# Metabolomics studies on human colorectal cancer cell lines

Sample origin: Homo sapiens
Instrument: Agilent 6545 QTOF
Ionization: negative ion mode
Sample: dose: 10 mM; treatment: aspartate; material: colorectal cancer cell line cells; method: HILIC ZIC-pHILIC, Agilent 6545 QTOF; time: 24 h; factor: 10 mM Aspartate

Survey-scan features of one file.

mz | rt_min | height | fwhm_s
418.098 | 3.85 | 6.2e3 | 10
253.144 | 3.85 | 6.1e3 | 41
209.111 | 3.85 | 6.0e3 | 18
287.184 | 3.85 | 2.6e3 | 11
626.542 | 3.85 | 2.5e3 | 9
359.205 | 3.86 | 4.3e3 | 38
157.138 | 3.86 | 3.9e3 | 23
674.483 | 3.86 | 2.6e3 | 15
599.344 | 3.86 | 2.5e3 | 6
498.286 | 3.86 | 2.5e3 | 7
359.228 | 3.86 | 2.4e3 | 9
808.553 | 3.89 | 4.8e3 | 10
480.968 | 3.89 | 3.0e3 | 19
389.157 | 3.89 | 2.7e3 | 11
345.190 | 3.90 | 7.5e3 | 28
345.214 | 3.90 | 4.0e3 | 32
474.311 | 3.90 | 3.0e3 | 15
349.162 | 3.90 | 2.4e3 | 3
313.168 | 3.91 | 7.5e3 | 5
944.938 | 3.91 | 3.7e3 | 120
315.174 | 3.92 | 4.2e3 | 34
78.960 | 3.93 | 2.4e3 | 3
327.254 | 3.94 | 4.8e3 | 5
873.592 | 3.94 | 3.7e3 | 9
328.233 | 3.95 | 3.3e3 | 5
299.184 | 3.95 | 3.0e3 | 22
253.163 | 3.95 | 2.8e3 | 7
435.251 | 3.95 | 2.4e3 | 18
700.559 | 3.97 | 8.7e3 | 5
313.197 | 3.97 | 5.3e3 | 12
236.106 | 3.97 | 4.8e3 | 7
421.231 | 3.97 | 4.8e3 | 5
247.458 | 3.97 | 4.3e3 | 4
341.187 | 3.97 | 3.7e3 | 12
271.152 | 3.97 | 3.6e3 | 39
597.331 | 3.97 | 3.2e3 | 7
373.103 | 3.97 | 2.8e3 | 20
433.067 | 3.97 | 2.8e3 | 56
203.128 | 3.98 | 5.7e3 | 30
331.179 | 3.98 | 4.9e3 | 12
544.992 | 3.98 | 4.7e3 | 8
330.999 | 3.98 | 3.6e3 | 5
202.091 | 3.98 | 3.2e3 | 16
221.171 | 3.98 | 3.0e3 | 21
203.145 | 3.98 | 3.0e3 | 30
313.169 | 3.99 | 6.8e3 | 7
272.186 | 3.99 | 3.4e3 | 22
335.184 | 3.99 | 2.7e3 | 30
307.162 | 3.99 | 2.5e3 | 4
564.548 | 3.99 | 2.5e3 | 9
772.526 | 4.00 | 6.8e3 | 6
738.514 | 4.00 | 5.3e3 | 4
250.976 | 4.00 | 3.1e3 | 8
295.002 | 4.00 | 3.0e3 | 16
770.600 | 4.00 | 2.9e3 | 15
328.236 | 4.00 | 2.8e3 | 11
256.191 | 4.00 | 2.8e3 | 11
347.202 | 4.00 | 2.7e3 | 11
744.952 | 4.01 | 5.6e3 | 106
584.355 | 4.01 | 4.7e3 | 40
365.160 | 4.01 | 2.5e3 | 27
94.005 | 4.01 | 2.4e3 | 3
480.309 | 4.02 | 7.6e3 | 38
582.341 | 4.02 | 6.2e3 | 43
173.118 | 4.02 | 5.9e3 | 19
240.159 | 4.02 | 3.1e3 | 7
173.134 | 4.02 | 2.9e3 | 22
478.293 | 4.03 | 9.1e3 | 39
556.350 | 4.03 | 4.0e3 | 9
500.278 | 4.03 | 3.4e3 | 39
239.092 | 4.04 | 5.1e3 | 53
247.454 | 4.04 | 4.4e3 | 3
715.507 | 4.04 | 3.1e3 | 18
421.250 | 4.04 | 2.5e3 | 7
421.226 | 4.06 | 3.9e3 | 23
199.113 | 4.06 | 2.6e3 | 9
644.959 | 4.07 | 7.0e3 | 119
418.099 | 4.07 | 6.8e3 | 6
492.344 | 4.07 | 2.9e3 | 47
560.900 | 4.08 | 6.1e3 | 6
494.994 | 4.08 | 5.4e3 | 4
478.318 | 4.08 | 4.3e3 | 32
738.534 | 4.08 | 3.3e3 | 6
342.025 | 4.08 | 2.8e3 | 30
380.998 | 4.08 | 2.7e3 | 57
481.312 | 4.08 | 2.7e3 | 35
739.516 | 4.08 | 2.7e3 | 14
807.568 | 4.09 | 5.5e3 | 26
794.949 | 4.09 | 5.0e3 | 106
337.164 | 4.09 | 4.0e3 | 24
182.009 | 4.09 | 2.8e3 | 24
840.541 | 4.10 | 6.5e3 | 13
267.179 | 4.10 | 4.0e3 | 34
191.018 | 4.10 | 2.8e3 | 8
409.234 | 4.10 | 2.6e3 | 29
250.979 | 4.11 | 3.1e3 | 31
227.128 | 4.11 | 3.1e3 | 30
337.198 | 4.11 | 3.1e3 | 24
556.324 | 4.12 | 8.6e3 | 37
394.998 | 4.13 | 5.5e3 | 25
772.526 | 4.13 | 5.1e3 | 24
554.309 | 4.13 | 2.6e3 | 28
253.162 | 4.13 | 2.4e3 | 9
331.198 | 4.15 | 3.2e3 | 17
557.327 | 4.16 | 3.0e3 | 38
253.107 | 4.16 | 2.5e3 | 11
845.591 | 4.17 | 4.6e3 | 25
331.000 | 4.17 | 3.8e3 | 12
243.179 | 4.18 | 1.0e4 | 22
258.170 | 4.18 | 5.9e3 | 22
301.162 | 4.18 | 3.1e3 | 19
258.189 | 4.18 | 2.7e3 | 11
243.197 | 4.19 | 4.7e3 | 21
295.178 | 4.19 | 2.6e3 | 20
847.634 | 4.20 | 9.5e3 | 3
556.351 | 4.20 | 4.5e3 | 16
240.157 | 4.20 | 3.7e3 | 6
726.572 | 4.20 | 3.2e3 | 4
994.935 | 4.20 | 3.0e3 | 72
562.898 | 4.21 | 3.3e3 | 16
375.205 | 4.21 | 3.1e3 | 7
479.296 | 4.21 | 3.0e3 | 33
436.282 | 4.22 | 4.5e3 | 39
840.567 | 4.22 | 3.6e3 | 7
313.193 | 4.22 | 3.1e3 | 5
331.176 | 4.24 | 6.2e3 | 47
464.313 | 4.24 | 3.4e3 | 45
257.160 | 4.25 | 3.4e3 | 22
452.277 | 4.25 | 3.3e3 | 27
872.610 | 4.26 | 4.1e3 | 18
480.334 | 4.26 | 3.6e3 | 10
715.537 | 4.26 | 3.5e3 | 7
865.556 | 4.26 | 2.7e3 | 22
326.192 | 4.26 | 2.6e3 | 3
843.553 | 4.27 | 5.1e3 | 7
277.144 | 4.27 | 2.3e3 | 11
840.537 | 4.28 | 5.2e3 | 13
285.132 | 4.28 | 2.9e3 | 41
331.200 | 4.28 | 2.6e3 | 16
389.100 | 4.28 | 2.4e3 | 49
767.570 | 4.29 | 7.0e3 | 9
389.077 | 4.29 | 4.2e3 | 83
299.149 | 4.29 | 2.9e3 | 34
450.260 | 4.29 | 2.3e3 | 23
494.969 | 4.30 | 1.1e4 | 158
394.998 | 4.30 | 6.3e3 | 7
66.010 | 4.31 | 6.8e3 | 57
747.544 | 4.31 | 3.5e3 | 3
313.198 | 4.31 | 2.9e3 | 3
594.962 | 4.33 | 8.1e3 | 341
187.007 | 4.33 | 2.9e3 | 15
419.079 | 4.33 | 2.9e3 | 87
262.988 | 4.33 | 2.5e3 | 22
239.158 | 4.34 | 7.3e3 | 74
223.170 | 4.34 | 6.9e3 | 85
361.185 | 4.34 | 4.3e3 | 16
240.161 | 4.34 | 3.2e3 | 22
223.188 | 4.34 | 3.2e3 | 58
262.143 | 4.34 | 3.0e3 | 43
694.957 | 4.35 | 6.6e3 | 139
344.999 | 4.35 | 4.7e3 | 79
66.020 | 4.35 | 3.8e3 | 53
271.189 | 4.35 | 2.6e3 | 9
247.154 | 4.35 | 2.4e3 | 11
138.020 | 4.36 | 4.5e3 | 28
938.004 | 4.36 | 3.4e3 | 707
480.970 | 4.36 | 3.3e3 | 37
99.045 | 4.36 | 3.2e3 | 64
213.131 | 4.36 | 3.0e3 | 11
191.017 | 4.36 | 2.9e3 | 22
886.587 | 4.36 | 2.6e3 | 10
225.109 | 4.37 | 5.8e3 | 20
213.112 | 4.37 | 5.0e3 | 21
331.001 | 4.37 | 3.3e3 | 28
285.168 | 4.37 | 2.7e3 | 12
235.189 | 4.38 | 9.9e3 | 11
171.102 | 4.38 | 3.5e3 | 32
326.191 | 4.38 | 2.8e3 | 8
234.988 | 4.38 | 2.6e3 | 23
240.099 | 4.39 | 4.6e3 | 14
111.002 | 4.39 | 2.7e3 | 14
301.123 | 4.41 | 6.8e3 | 17
317.183 | 4.41 | 6.1e3 | 17
700.557 | 4.41 | 4.5e3 | 7
225.089 | 4.42 | 9.8e3 | 19
317.160 | 4.42 | 9.0e3 | 17
834.617 | 4.42 | 3.5e3 | 29
326.051 | 4.42 | 2.4e3 | 12
255.159 | 4.43 | 6.3e3 | 16
255.179 | 4.43 | 3.4e3 | 14
352.075 | 4.43 | 2.6e3 | 58
720.526 | 4.43 | 2.6e3 | 9
287.174 | 4.43 | 2.4e3 | 6
315.179 | 4.44 | 5.0e3 | 14
185.027 | 4.45 | 6.1e3 | 12
373.082 | 4.45 | 5.5e3 | 37
375.199 | 4.45 | 4.1e3 | 24
185.044 | 4.45 | 3.3e3 | 15
373.103 | 4.45 | 3.0e3 | 25
581.958 | 4.45 | 2.6e3 | 6
